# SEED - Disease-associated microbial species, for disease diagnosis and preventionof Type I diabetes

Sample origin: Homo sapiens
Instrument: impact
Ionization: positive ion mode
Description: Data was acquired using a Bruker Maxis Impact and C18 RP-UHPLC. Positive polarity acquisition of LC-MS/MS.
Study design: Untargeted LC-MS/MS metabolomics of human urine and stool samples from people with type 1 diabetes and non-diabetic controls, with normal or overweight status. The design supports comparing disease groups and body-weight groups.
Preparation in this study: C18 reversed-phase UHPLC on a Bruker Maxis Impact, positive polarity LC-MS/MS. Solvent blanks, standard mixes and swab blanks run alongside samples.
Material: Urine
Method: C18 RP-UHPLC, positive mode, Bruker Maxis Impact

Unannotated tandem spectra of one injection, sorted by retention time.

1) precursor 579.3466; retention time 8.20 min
152.9990 6
162.9831 7
180.9943 48
199.0057 8
216.9951 9
219.0117 9
235.0060 37
237.0590 9
244.9913 18
263.0021 100
264.0057 9
319.0660 14
393.1421 6
449.2058 7

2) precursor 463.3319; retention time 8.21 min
121.1029 2
127.0411 2
147.1229 1
153.0204 2
165.0941 4
199.0299 3
200.0344 3
337.2148 1
460.3209 2
461.3351 21
463.3301 100

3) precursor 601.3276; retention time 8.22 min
179.0724 14
259.0412 17
315.1055 41
316.1090 6
443.1921 4
471.1884 10
499.2571 12
500.2612 3
501.2715 5
527.2526 17
528.2559 5
545.2636 17
546.2668 5
601.3281 100

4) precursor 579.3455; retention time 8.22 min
152.9994 8
162.9829 8
180.9941 49
199.0056 7
216.9950 8
219.0114 9
235.0062 36
237.0582 9
244.9913 20
263.0022 100
264.0058 9
319.0665 13
393.1418 5
449.2065 7

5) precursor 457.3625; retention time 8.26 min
119.0888 3
121.1035 3
127.0438 3
137.1352 3
169.0215 3
175.1571 2
187.1540 2
199.0250 7
409.3580 6
423.3414 3
441.3393 3
454.3445 4
455.3541 15
457.3620 100

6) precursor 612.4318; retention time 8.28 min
117.0932 1
133.0869 1
188.1104 1
269.1427 1
315.1036 1
315.1665 1
317.1802 7
431.1152 1
561.2593 2
609.3622 2
609.4188 7
609.9257 4
610.4305 4
612.4309 100

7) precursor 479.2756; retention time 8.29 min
147.1198 6
291.2806 5
308.1237 5
367.1447 10
395.2959 4
423.2102 36
424.2128 9
463.3305 8
476.3422 45
477.3329 58
479.2759 100

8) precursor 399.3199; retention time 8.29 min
81.0711 3
397.3029 28
399.3185 100

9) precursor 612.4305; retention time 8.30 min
117.0938 1
175.1379 1
179.0736 1
180.9963 1
259.0391 1
269.1427 2
315.1054 3
317.1810 5
561.2559 1
609.3584 2
609.4273 4
609.9303 2
610.4183 2
612.4315 100

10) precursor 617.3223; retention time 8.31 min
179.0720 12
259.0403 12
269.1436 23
315.1048 22
317.1807 17
389.1799 9
477.9989 8
540.0186 25
558.0345 10
561.2623 13
613.9361 18
614.4451 24
615.4482 20
617.3231 100

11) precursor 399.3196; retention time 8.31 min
93.0725 4
137.0623 4
380.3246 8
397.3011 32
397.3422 6
399.3194 100

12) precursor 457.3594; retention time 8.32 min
109.1030 5
111.1208 4
119.0884 7
121.1040 5
145.1043 4
149.1022 4
159.1193 4
171.1185 4
177.0959 4
437.3487 11
454.3188 4
455.2983 8
455.3503 22
457.3631 100

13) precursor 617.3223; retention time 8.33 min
179.0723 9
259.0402 14
269.1428 21
315.1051 32
317.1806 8
331.1014 7
389.1800 11
540.0200 18
543.2477 8
561.2569 12
613.9380 14
614.4442 12
615.4493 13
617.3226 100

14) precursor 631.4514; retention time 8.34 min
133.0899 4
166.0944 2
305.1647 4
321.2438 2
333.1735 4
335.2259 3
589.3656 3
616.7626 2
628.0377 3
628.3755 2
628.4570 4
629.3614 3
629.4734 24
631.4526 100

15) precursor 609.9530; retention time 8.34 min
117.0940 33
175.1365 23
177.1171 16
180.9932 16
215.1355 16
265.1315 14
283.2704 18
389.2616 17
417.2464 16
447.3070 27
606.4284 20
607.4305 100
607.9574 16
608.4290 57

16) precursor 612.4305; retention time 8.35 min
117.0930 1
175.1377 1
179.0724 1
259.0421 1
269.1429 2
315.1069 2
317.1817 1
389.1810 1
561.2587 1
609.3488 1
609.4267 2
609.9268 1
610.4251 1
612.4312 100

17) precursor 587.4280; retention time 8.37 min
87.0463 2
117.0935 1
133.0911 2
144.0787 1
177.1167 1
209.0613 2
261.1371 2
317.1812 2
411.3713 1
535.3049 2
558.0444 2
584.4312 3
585.4490 19
587.4279 100

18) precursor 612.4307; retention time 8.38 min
117.0936 1
179.0729 1
269.1418 1
315.1042 1
317.1809 1
389.1838 1
389.2574 1
447.3023 1
609.3542 1
609.4177 2
609.8530 1
609.9224 1
610.4308 1
612.4307 100

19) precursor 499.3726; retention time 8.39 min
95.0874 1
243.1299 1
439.3610 1
441.2326 1
455.3616 1
456.3593 1
479.3574 1
483.3542 2
496.3775 1
496.5821 1
497.2938 4
497.3894 12
499.3727 100

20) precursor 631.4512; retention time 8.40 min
166.0934 6
177.1160 5
305.1609 5
319.2332 5
333.1767 8
335.2254 5
485.3599 5
627.9350 6
628.3654 5
628.4286 40
628.9334 12
629.4323 43
629.4734 56
631.4488 100

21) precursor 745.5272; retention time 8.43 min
166.0929 1
184.0787 1
310.2939 1
742.4697 1
742.5159 1
742.5582 1
742.9566 1
743.1845 1
743.4534 2
743.5108 4
743.6812 1
743.9366 1
744.0013 1
745.5263 100

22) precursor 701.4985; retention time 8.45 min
89.0619 1
166.0958 1
177.1142 1
261.1135 1
310.2929 1
311.2992 1
337.1137 1
401.2417 1
697.9799 1
698.4847 2
699.1550 1
699.4191 2
699.4779 5
701.4999 100

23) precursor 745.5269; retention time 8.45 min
89.0599 1
133.0899 1
184.0772 1
309.2853 1
541.2983 1
741.9987 1
742.4968 1
742.5313 2
742.9896 1
743.1947 1
743.5081 3
743.9609 1
744.0059 1
745.5266 100

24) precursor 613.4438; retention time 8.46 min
317.1803 7
318.1809 1
319.1986 1
319.2304 1
409.3614 1
427.3692 3
610.3459 1
610.4227 1
610.8951 1
611.0818 1
611.4217 14
611.8533 1
611.9261 10
613.4445 100

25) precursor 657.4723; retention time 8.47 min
89.0618 1
133.0892 1
144.0859 1
166.0929 1
177.1260 1
359.2000 1
589.3582 1
643.1683 1
654.4482 1
654.8837 1
655.1021 1
655.4542 4
655.9372 1
657.4725 100

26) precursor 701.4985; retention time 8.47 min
89.0613 1
309.2863 1
310.2925 1
311.2903 1
401.2357 1
697.9841 1
698.4809 1
698.9157 1
699.4155 1
699.4768 3
699.9764 1
701.4993 100

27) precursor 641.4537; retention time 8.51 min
117.0925 1
144.0819 1
166.0923 1
177.1166 1
305.1642 3
325.2061 2
337.1145 2
389.2658 1
625.3794 1
638.4271 2
638.9335 2
639.4388 5
639.9370 1
641.4531 100

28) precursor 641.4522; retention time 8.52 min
89.0621 1
117.0941 1
133.0878 1
175.1369 1
305.1638 3
325.2069 2
337.1139 1
389.2574 1
505.3470 1
638.4351 2
638.9237 1
639.4469 5
639.9276 1
641.4525 100

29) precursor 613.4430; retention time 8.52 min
89.0624 1
133.0908 1
315.1628 1
317.1809 6
318.1834 1
427.3694 1
545.3602 1
561.3754 1
609.8647 1
610.4318 1
611.0667 1
611.4196 10
611.9241 6
613.4446 100

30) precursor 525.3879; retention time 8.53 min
211.0993 11
267.1277 5
313.2818 6
487.3889 2
522.3609 8
523.3729 78
525.3885 100

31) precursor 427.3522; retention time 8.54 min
69.0724 5
97.1038 5
107.0885 5
123.1198 6
133.1046 6
149.1351 4
281.1400 5
365.2071 7
393.3607 6
425.2236 16
425.3103 4
425.3406 6
427.3497 100

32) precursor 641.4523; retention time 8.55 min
117.0930 1
305.1643 1
325.2049 1
331.2197 1
337.1113 1
389.2590 1
638.4351 1
638.9377 1
639.4476 2
641.4518 100

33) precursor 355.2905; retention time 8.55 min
354.4194 14
355.2905 100
355.4150 5

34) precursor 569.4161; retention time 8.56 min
89.0615 1
90.9788 2
133.0880 1
158.9678 1
226.9577 3
322.8784 2
566.3200 1
566.4016 3
566.7092 2
567.0664 1
567.3239 2
567.3918 5
567.8967 1
569.4172 100

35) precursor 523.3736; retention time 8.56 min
203.1840 1
209.0833 8
211.0983 7
265.1072 2
267.1241 2
309.2859 5
310.2883 1
313.2827 4
314.2860 2
465.3549 1
520.3796 5
520.6022 1
521.3571 46
523.3741 100

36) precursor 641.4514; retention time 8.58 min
117.0924 1
175.1379 1
305.1665 1
447.3036 1
505.3460 1
563.3911 1
638.4380 1
638.9283 1
639.3961 1
639.4500 1
641.4521 100

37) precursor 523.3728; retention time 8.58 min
209.0833 5
211.0994 8
217.1515 1
267.1269 2
309.2854 1
313.2835 5
314.2892 1
520.3782 3
521.3582 41
523.3734 100

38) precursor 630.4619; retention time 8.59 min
117.0947 88
157.1074 23
175.1373 40
313.2065 29
331.2160 25
371.2508 22
389.2614 65
447.3038 50
505.3473 67
563.3875 51
621.4327 45
627.4534 100
627.9448 25
628.4555 45

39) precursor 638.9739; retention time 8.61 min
117.0930 43
175.1396 42
186.1293 26
233.1808 23
305.1642 37
337.1112 20
389.2582 37
447.3018 29
621.4291 23
635.3826 26
635.4369 62
635.4933 39
636.4316 56
637.4509 100

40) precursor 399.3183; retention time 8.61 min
397.3386 13
399.3188 100

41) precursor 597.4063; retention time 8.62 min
87.0467 2
89.0620 2
144.0803 2
166.0938 5
188.1113 2
261.1379 18
262.1400 2
485.3601 2
574.4017 7
574.9089 5
575.4144 3
594.4207 5
595.4296 10
597.4067 100

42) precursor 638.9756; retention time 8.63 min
117.0928 21
305.1656 30
325.2096 17
331.2199 18
389.2581 19
447.3020 31
505.3435 20
563.3927 24
621.4288 17
635.3796 21
635.4467 69
636.4495 41
636.5057 30
637.4526 100

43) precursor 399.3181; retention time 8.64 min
97.0663 3
109.1040 11
396.4672 3
397.3004 5
397.3424 10
399.3177 100

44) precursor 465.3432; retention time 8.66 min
189.1337 5
445.3799 5
447.3313 8
463.3375 29
465.3468 100

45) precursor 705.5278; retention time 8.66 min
177.1176 3
184.0784 3
226.9556 3
232.1342 2
254.1465 2
365.1438 12
649.3410 2
651.3522 2
695.8057 2
702.4970 8
702.9655 2
703.3889 2
703.5004 19
705.5294 100

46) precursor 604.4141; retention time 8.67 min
133.0909 3
144.0792 3
177.1184 3
188.1084 4
291.1678 4
305.1813 4
365.1448 9
428.2456 4
449.3391 4
479.2701 4
601.4348 23
602.3522 3
602.4260 18
604.4153 100

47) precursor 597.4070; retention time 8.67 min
89.0602 9
144.0823 10
189.1672 8
261.1373 100
425.3486 15
485.3578 9
537.2822 12
538.2802 18
581.4451 7
593.3526 8
594.3473 79
594.4218 25
595.3763 36
595.4122 48

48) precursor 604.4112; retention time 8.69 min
90.9788 5
101.0621 5
144.0800 3
166.0947 2
177.1152 3
303.1608 2
305.1777 5
365.1441 4
428.2404 4
449.3366 3
601.4297 15
601.4669 16
602.4446 10
604.4146 100

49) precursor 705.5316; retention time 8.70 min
184.0788 2
349.1962 2
365.1461 6
542.4542 1
576.2757 1
649.3386 1
670.4675 2
670.9717 1
678.8035 1
701.5345 1
702.5345 8
703.5029 12
703.9781 2
705.5297 100

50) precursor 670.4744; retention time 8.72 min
89.0625 1
117.0943 1
175.1377 1
283.2687 2
311.3008 2
325.2034 1
401.2420 1
667.4703 4
667.5249 7
668.4096 2
668.5284 4
668.9007 1
668.9612 1
670.4744 100

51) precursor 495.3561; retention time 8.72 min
153.0561 3
288.9259 3
400.8525 3
433.3408 3
477.3436 5
492.3995 2
493.3541 17
495.3579 100

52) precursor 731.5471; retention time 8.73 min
89.0638 3
133.0904 4
188.1089 4
232.1389 2
393.2203 10
661.4994 3
662.4973 3
722.6290 3
728.1478 3
728.4968 11
729.0084 5
729.5251 37
730.0037 5
731.5480 100

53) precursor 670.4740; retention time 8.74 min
117.0922 1
175.1370 1
186.1279 1
283.2704 1
365.1469 1
389.2584 1
447.3030 1
667.4020 1
667.4655 1
667.5239 3
668.4789 2
668.5330 2
668.6395 1
670.4746 100

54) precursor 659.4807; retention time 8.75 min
89.0613 9
117.0938 21
175.1362 17
177.1164 9
210.1254 8
305.1650 31
389.2628 19
447.3024 14
505.3456 11
621.4282 10
626.4294 10
656.4597 26
656.9554 12
657.5065 100

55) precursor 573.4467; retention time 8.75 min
89.0597 1
144.0819 1
232.1340 1
261.1199 2
337.1124 2
365.1415 2
411.3630 1
443.3487 1
570.4503 2
571.3835 5
571.4319 8
573.4491 100

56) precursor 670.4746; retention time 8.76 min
117.0935 1
175.1375 1
389.2610 1
447.3009 1
667.4442 1
667.5258 1
668.5243 1
670.4742 100

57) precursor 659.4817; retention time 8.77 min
117.0933 31
175.1380 22
305.1648 28
313.2086 14
331.2170 11
389.2596 22
447.3050 25
505.3485 21
563.3935 22
621.4330 12
656.4536 14
657.3912 19
657.5054 100
659.4765 49

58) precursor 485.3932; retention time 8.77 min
355.2936 1
482.3767 1
483.3617 3
485.3934 100

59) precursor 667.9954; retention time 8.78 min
117.0923 53
175.1367 71
233.1818 34
313.2045 29
331.2192 34
389.2587 49
447.3010 37
505.3515 40
563.3882 57
621.4344 34
665.4664 100
665.5086 91
666.3975 30
666.4693 61

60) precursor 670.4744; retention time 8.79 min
117.0935 1
175.1375 1
389.2604 1
407.2162 1
447.3054 1
563.3858 1
667.4445 1
667.5265 1
668.5274 1
670.4744 100

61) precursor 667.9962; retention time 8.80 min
117.0937 67
157.1079 33
175.1394 58
186.1279 30
233.1818 31
331.2180 31
389.2603 66
407.2142 26
447.3054 55
505.3473 43
563.3905 29
621.4343 30
665.5078 100
666.4507 44

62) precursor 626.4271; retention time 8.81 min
477.0064 3
479.0031 3
541.0234 6
603.4277 5
603.9274 4
622.0438 4
623.0475 75
623.3746 5
623.4374 8
623.4943 4
624.0527 19
624.4411 4
624.7446 4
626.4283 100

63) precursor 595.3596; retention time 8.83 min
166.0936 4
261.1355 15
463.2079 3
465.2190 3
537.2803 17
538.2807 6
539.2900 13
540.3018 4
591.4064 3
592.4096 15
593.3448 79
593.4090 18
593.4519 10
595.3608 100

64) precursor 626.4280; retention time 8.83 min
133.0908 3
437.3536 4
479.0071 4
541.0242 8
603.4209 5
603.9249 5
622.0426 4
623.0483 100
623.3665 5
623.4449 10
624.0498 25
624.4474 4
624.7355 3
626.4283 84

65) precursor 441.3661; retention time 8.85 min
121.1042 2
149.0993 2
175.1544 2
177.1699 2
191.1838 1
233.1990 2
285.2298 2
287.2526 2
315.1058 2
423.3739 2
425.3496 2
438.3562 31
439.3626 12
441.3705 100

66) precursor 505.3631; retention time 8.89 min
249.1160 2
460.3388 2
461.3402 5
462.3470 2
463.3605 2
481.3784 1
502.3630 2
502.8631 1
503.3507 5
505.3624 100

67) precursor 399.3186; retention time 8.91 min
159.1211 3
175.1152 5
261.1185 3
291.2722 4
397.3357 4
399.3172 100

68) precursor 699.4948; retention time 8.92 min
261.1181 2
311.3012 2
349.1895 4
401.2393 4
459.3350 8
460.3396 2
687.2084 2
687.4029 3
696.0126 3
696.2075 2
696.4424 5
697.4880 8
697.9803 3
699.4963 100

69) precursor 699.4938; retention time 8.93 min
117.0949 1
175.1368 1
261.1167 1
349.1928 3
401.2407 2
459.3355 4
460.3379 1
696.0122 2
696.2112 2
696.4595 2
696.9737 1
697.4837 4
697.9765 2
699.4957 100

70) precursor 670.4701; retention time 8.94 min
283.2721 9
311.3018 7
325.2022 5
365.1464 6
660.7878 5
667.0959 8
667.4402 23
667.5232 19
667.7654 6
667.9018 4
667.9604 5
668.4608 12
668.5281 8
670.4728 100

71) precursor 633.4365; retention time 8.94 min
133.0880 6
158.9669 5
188.1057 5
226.9552 9
608.0717 5
608.3930 10
616.5651 6
616.9590 5
617.1639 5
630.4297 23
630.4684 21
630.9363 9
631.4372 54
633.4383 100

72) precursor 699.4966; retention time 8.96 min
117.0934 1
157.1068 1
175.1357 1
311.3011 1
349.1946 1
389.2613 1
401.2385 1
447.3070 1
505.3482 1
696.2107 1
696.4680 1
697.4809 2
697.9835 1
699.4961 100

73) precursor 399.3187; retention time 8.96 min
95.0881 3
123.1175 2
159.1202 3
175.1155 2
291.2688 2
383.3534 3
397.3054 4
399.3181 100

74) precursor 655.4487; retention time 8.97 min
305.1649 6
311.3021 2
337.1120 6
338.1156 4
632.4471 4
632.9492 4
651.9884 6
652.0875 4
652.1818 3
652.3793 3
652.4316 7
652.7626 4
653.4527 13
655.4500 100

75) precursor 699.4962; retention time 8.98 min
117.0942 1
175.1372 1
349.1936 1
389.2603 1
447.3039 1
505.3488 1
696.4158 1
697.4794 1
699.4960 100

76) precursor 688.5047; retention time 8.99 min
117.0929 61
175.1374 66
313.2029 40
331.2137 33
389.2610 79
447.3043 100
505.3482 72
563.3900 45
621.4354 58
679.4781 40
685.4956 47
686.4640 44
687.0007 32
688.5149 50

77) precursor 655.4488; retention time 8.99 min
305.1642 5
337.1122 5
338.1168 5
632.4435 4
632.9507 3
633.4514 2
651.9848 4
652.1819 3
652.3930 4
652.4440 6
652.7571 2
652.9434 3
653.4536 12
655.4490 100

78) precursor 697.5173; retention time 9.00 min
117.0941 80
175.1367 45
349.1941 34
389.2607 75
447.3069 76
505.3494 69
563.3882 53
621.4335 58
679.4789 38
687.2025 31
694.4756 100
695.4835 80
695.8023 28
696.0074 79

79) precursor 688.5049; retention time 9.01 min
117.0928 77
157.1062 29
175.1372 50
233.1797 30
313.2044 38
389.2601 65
447.3039 100
505.3456 68
563.3898 57
621.4305 53
679.4752 35
685.4893 49
686.4771 40
688.5148 35

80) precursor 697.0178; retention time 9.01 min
117.0936 64
175.1379 73
186.1292 62
331.2179 37
389.2597 62
401.2366 33
447.3041 88
505.3492 78
563.3954 55
621.4387 55
679.4769 42
693.4730 100
694.4756 80
695.4833 70

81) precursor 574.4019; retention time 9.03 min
89.0631 3
177.1169 4
249.1488 3
261.1136 5
337.1118 13
338.1197 4
365.1426 6
571.4335 100
571.9989 4
572.3695 7
572.4356 52
572.5326 8
574.4031 80

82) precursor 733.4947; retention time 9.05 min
698.4876 5
699.4969 100
699.9990 89
700.5023 55
701.0027 16
707.4795 6
730.4919 12
731.2314 11
731.4283 14
731.4887 17
731.5438 23
731.6345 6
731.9373 8
733.4998 16

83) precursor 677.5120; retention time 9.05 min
117.0956 6
337.1122 53
338.1145 11
365.1444 100
366.1504 19
651.8086 6
660.5939 6
660.7955 12
660.9903 11
674.5034 25
674.7375 6
674.9545 11
675.4748 48
675.9582 14

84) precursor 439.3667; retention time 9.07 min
109.1036 3
121.1032 5
135.1203 4
137.1351 6
149.0998 4
161.1366 3
205.1670 2
233.1577 3
261.2281 2
287.2419 6
301.2202 4
421.3608 3
437.3517 6
439.3672 100

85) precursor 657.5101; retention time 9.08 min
101.0600 3
188.1095 3
305.1655 23
632.9592 3
643.1840 7
643.3726 4
653.9485 6
654.0996 5
654.4447 13
654.9425 6
655.1132 6
655.4547 34
655.9471 21
657.5074 100

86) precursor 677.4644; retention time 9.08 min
210.1209 4
337.1128 35
338.1177 5
365.1442 57
366.1478 17
660.7825 4
660.9948 8
661.1951 5
674.4891 22
674.9649 13
675.0722 5
675.3952 9
675.4701 26
677.4617 100

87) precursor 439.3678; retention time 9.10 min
95.0880 5
107.0887 6
121.1022 5
135.1207 4
147.1212 4
149.0986 5
149.1350 7
191.1833 4
233.1608 7
233.1960 5
287.2444 4
301.2225 6
437.3502 4
439.3680 100

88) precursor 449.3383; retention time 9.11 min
447.2559 6
447.3326 100
449.3372 25

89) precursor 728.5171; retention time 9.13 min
117.0953 1
157.1259 1
186.1257 1
389.2629 1
447.2972 1
699.4958 1
713.8292 1
724.4846 2
724.9887 15
725.4912 9
725.9915 4
726.5063 2
726.9911 1
728.5179 100

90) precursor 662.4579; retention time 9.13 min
634.3715 4
650.0494 5
651.7877 4
652.1919 6
658.9450 33
659.4536 37
659.5194 30
659.9470 8
660.3929 6
660.4603 18
660.5263 14
660.5906 20
660.7960 24
662.4595 100

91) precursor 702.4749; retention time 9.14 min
226.9561 5
349.1902 4
365.1466 3
401.2393 4
687.2121 3
698.4804 3
698.9157 2
698.9886 21
699.4282 8
699.4959 100
699.6689 2
699.9977 63
700.4995 36
702.4736 39
